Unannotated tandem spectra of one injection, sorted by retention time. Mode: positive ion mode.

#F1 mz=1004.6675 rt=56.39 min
strong (>30%): 948.6793 786.5215 219.0997
medium (5-30%): 986.8383 892.6858 890.7107 864.5076 834.7158 808.4670 780.5083 752.5187 730.5385 696.5210 674.4956 618.4403 602.4256 568.4149 550.3805 494.3015 466.4571 384.1757 365.3217

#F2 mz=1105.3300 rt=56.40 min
strong (>30%): 1042.4028 506.2166 431.2126 429.3251 358.1216 357.0824 356.1152 355.1235
medium (5-30%): 1087.3462 720.0162 551.4671 550.4124 448.1554 433.1544 432.2950 430.1741 343.0143 342.1935 326.8885 282.0444 281.0094 265.0721

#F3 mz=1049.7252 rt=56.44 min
strong (>30%): 1004.8387 1004.1949 986.6012 550.3452
medium (5-30%): 1031.8330 1005.9969 768.6656 768.0160 551.2245 499.2677 498.4167 494.2862
weak (<5%): 1032.7911 1013.1190 930.6558 892.7051 807.9719 766.5269 739.0486 618.2775 594.3426 549.4285

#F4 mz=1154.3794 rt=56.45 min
strong (>30%): 1138.8442 1138.1705 1137.2041 1121.7404 1120.0583 1102.0005 1082.2103 1066.1560 878.0168 851.9586 841.7179 833.9132 808.8977 796.4624 735.7220 720.2819 698.6067 643.7394 634.8005 594.1671 572.5652 281.0874

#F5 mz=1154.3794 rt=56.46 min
strong (>30%): 1137.1404 1136.1276 667.7437 588.5575
medium (5-30%): 1137.7439 1119.1420 1094.1388 1093.5107 1091.9238 986.8004 980.8184 934.8425 842.5591 831.7844 824.8702 760.9294 756.9515 740.6215 689.7177 569.9780 517.3911 386.2903

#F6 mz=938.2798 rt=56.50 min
strong (>30%): 920.8114 919.9900 903.4503 889.2881 880.7545 879.7594 878.7775 678.7241 429.2206 355.1672 281.3334
medium (5-30%): 904.9387 877.8138 750.8696 749.8821 674.4056 632.3993 626.4658 625.5884 468.3519 341.0732 267.0035

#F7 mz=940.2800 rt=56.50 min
strong (>30%): 922.7137 921.8813 906.4753 905.3584 891.0134 880.5459 858.7405 555.7538 548.4702 505.1956 430.2671 429.1304 355.1875
medium (5-30%): 888.6785 836.8777 725.5421 691.4974 652.9769 627.5459 616.7361 565.4478 431.1851

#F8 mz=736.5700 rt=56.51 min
strong (>30%): 184.0723
medium (5-30%): 186.0767 185.0760
weak (<5%): 295.3170 294.3138 124.9993

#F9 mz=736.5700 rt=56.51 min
strong (>30%): 184.0314
medium (5-30%): 186.0034 185.0159
weak (<5%): 295.2822 294.2824

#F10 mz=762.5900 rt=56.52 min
strong (>30%): 183.9871
medium (5-30%): 663.4719 185.9804 184.9840
weak (<5%): 719.6694 621.5826 607.4156 497.3932 295.2697

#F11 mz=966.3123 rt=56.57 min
strong (>30%): 889.1718 429.1773 355.1657
medium (5-30%): 948.9528 948.1847 922.6207 903.2795 884.6432 878.2848 651.2579 607.3079 577.2183 503.1646 445.1586 379.2791 371.1916 341.0790 340.1002 325.0565 281.1060 267.0434
weak (<5%): 427.6960

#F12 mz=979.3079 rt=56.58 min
strong (>30%): 961.8540 960.9011 916.0658 891.0322 877.9011
medium (5-30%): 970.9209 943.8319 936.9495 935.6431 919.8495 907.8822 901.0599 880.8495 858.7809 855.8829 848.3628 833.5424 761.6409 733.8710 686.8849 609.6497 550.2666

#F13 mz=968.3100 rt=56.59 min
strong (>30%): 950.8157 905.3744 891.1840 854.7811 431.0925 430.0804 429.2170 356.1714 355.1156 341.0532 325.8150 267.0605
medium (5-30%): 952.0504 949.8948 931.8569 911.4163 904.6649 747.5184 660.5143 446.2235 373.1139 371.3978

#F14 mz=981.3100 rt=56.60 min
strong (>30%): 963.8010 962.9856 952.3506 921.7787 889.5647 881.8344 835.6541 834.6949 821.6189 819.8608 775.7048 740.6825 675.0045 515.2438 482.4311 370.2154 355.1277
medium (5-30%): 919.8741 722.9282 503.6902 471.6784 391.3166

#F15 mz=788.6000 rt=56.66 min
strong (>30%): 183.9879
medium (5-30%): 745.5060 185.9601 184.9684
weak (<5%): 770.8077 769.7329 729.5470 647.6305 525.4591 400.2952

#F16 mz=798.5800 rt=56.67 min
strong (>30%): 184.0724
medium (5-30%): 755.4954 657.5136 487.2203 307.2983 186.0771 185.0760 164.0077 146.9812 120.9656
weak (<5%): 754.4825 675.5305 615.5021 414.2697 185.9902 176.9919 167.9788 145.9969 124.9993 104.1062 97.0640 95.0853

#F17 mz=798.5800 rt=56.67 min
strong (>30%): 755.6095 657.6562
medium (5-30%): 739.6215 738.6376 656.6805 655.6924 184.0573
weak (<5%): 780.7673 740.7483 675.6395 658.5690 614.6703 505.2801 414.3785 185.0240

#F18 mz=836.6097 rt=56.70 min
strong (>30%): 776.5828 651.5815 183.9657
medium (5-30%): 777.6178 775.7380 652.5875
weak (<5%): 818.6349 817.8971 793.6265 792.7065 778.6292 773.8773 754.6228 749.6274 748.6316 738.7133 713.4844 653.5762 650.6449 552.3574 524.4684 341.2609

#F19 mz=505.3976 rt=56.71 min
strong (>30%): 488.4243 487.5530 460.4919 445.3623 283.1671
medium (5-30%): 496.9170 469.5391 463.5460 459.7048 447.3403 442.4032 431.3911 418.4268 417.1531 375.3558 341.2061 337.3923 282.0600 281.2403 267.3294
weak (<5%): 393.4702 311.2306

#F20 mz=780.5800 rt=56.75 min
strong (>30%): 639.6199
medium (5-30%): 762.6523 721.5560 394.3058 393.3183 392.3212 391.3238 390.3151 389.3063 388.3244
weak (<5%): 761.6305 737.5898 640.5774 611.5693 597.5786 420.3606 419.4140 418.3675 387.2935

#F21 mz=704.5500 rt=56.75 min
strong (>30%): 340.2912 184.0722
medium (5-30%): 563.5365 365.2631 341.2939 339.2878 314.2754 185.0758
weak (<5%): 686.5334 366.2659 364.2590 315.2781 313.2726 267.2863 266.2833 135.1159 124.9992 121.1007 111.1163 109.1010 97.1007 95.0852

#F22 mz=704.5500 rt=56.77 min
strong (>30%): 563.5731
medium (5-30%): 686.5979 366.2371 365.2480 364.2489 341.2714 340.2809 184.0075
weak (<5%): 564.2852 392.2808 391.2894 390.2749 339.2731 314.3566

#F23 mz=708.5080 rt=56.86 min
strong (>30%): 607.3883 551.3257 495.2636
medium (5-30%): 663.4501 184.0724
weak (<5%): 439.2019 186.0767 185.0762

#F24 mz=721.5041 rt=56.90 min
strong (>30%): 184.0722
medium (5-30%): 186.0766 185.0759
weak (<5%): 598.5527 476.3149 187.0798 124.9992 104.1066 98.9844

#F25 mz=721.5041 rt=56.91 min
strong (>30%): 598.6868 184.0150
medium (5-30%): 705.5367 704.7574 679.6426 677.5684 663.6311 581.6241 186.0295 185.0630
weak (<5%): 703.8773 678.9282 662.8586 659.6842 607.5906 580.7122 579.6334 575.6088 539.7777 538.6890 451.4632 187.0877

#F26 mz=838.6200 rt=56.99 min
strong (>30%): 653.6185 184.0311
medium (5-30%): 791.6661 779.6552 778.6727 756.6383
weak (<5%): 821.7969 820.7394 819.7932 780.7328 777.6675 761.6216 751.5900 740.6436 739.5713 655.6216 654.4771 652.6829 651.7394 208.0619 185.9200 185.0306

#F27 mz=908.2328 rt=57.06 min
strong (>30%): 359.0266 355.0679 305.9787 285.0080
medium (5-30%): 429.0874 341.0160 299.0607 281.0494 225.0418 223.0622 184.0723 149.0440
weak (<5%): 687.5858 344.9759 289.9840 266.9963 221.0824 167.0548 156.0043 155.1164 104.1068 100.1119

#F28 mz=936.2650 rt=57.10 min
strong (>30%): 918.7382 917.7428 890.9304 876.8231 653.6056 639.5935
medium (5-30%): 899.9487 892.3459 877.7809 833.8920 832.8773 818.6802 796.7212 790.6118 766.5432 654.6943 640.7036 531.3597 445.2334 429.1204 371.1920 341.1381

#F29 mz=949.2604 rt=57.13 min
strong (>30%): 931.7996 930.7394
medium (5-30%): 932.7849 912.9017 890.5188 889.6483 885.9043 861.8231 841.7048 826.8577 817.6281 814.9401 809.5658 769.9014 768.6167 741.7023 730.6813 701.9396 675.5314 513.4149 462.4480 341.3086

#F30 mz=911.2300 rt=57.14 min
strong (>30%): 892.8148 851.7537 448.1987 447.2075 446.1836 445.1413 432.1724 431.1458 430.2227 429.1092 373.1354 372.2031 371.1582 357.0681 356.1324 355.1268 342.1015 341.0742 283.0249 282.0269 281.0527 266.9485

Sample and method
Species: Mus musculus
Mass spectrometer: LTQ Orbitrap Velos
Method: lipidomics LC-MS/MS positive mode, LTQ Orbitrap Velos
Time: 1 days
Material: lung
Title: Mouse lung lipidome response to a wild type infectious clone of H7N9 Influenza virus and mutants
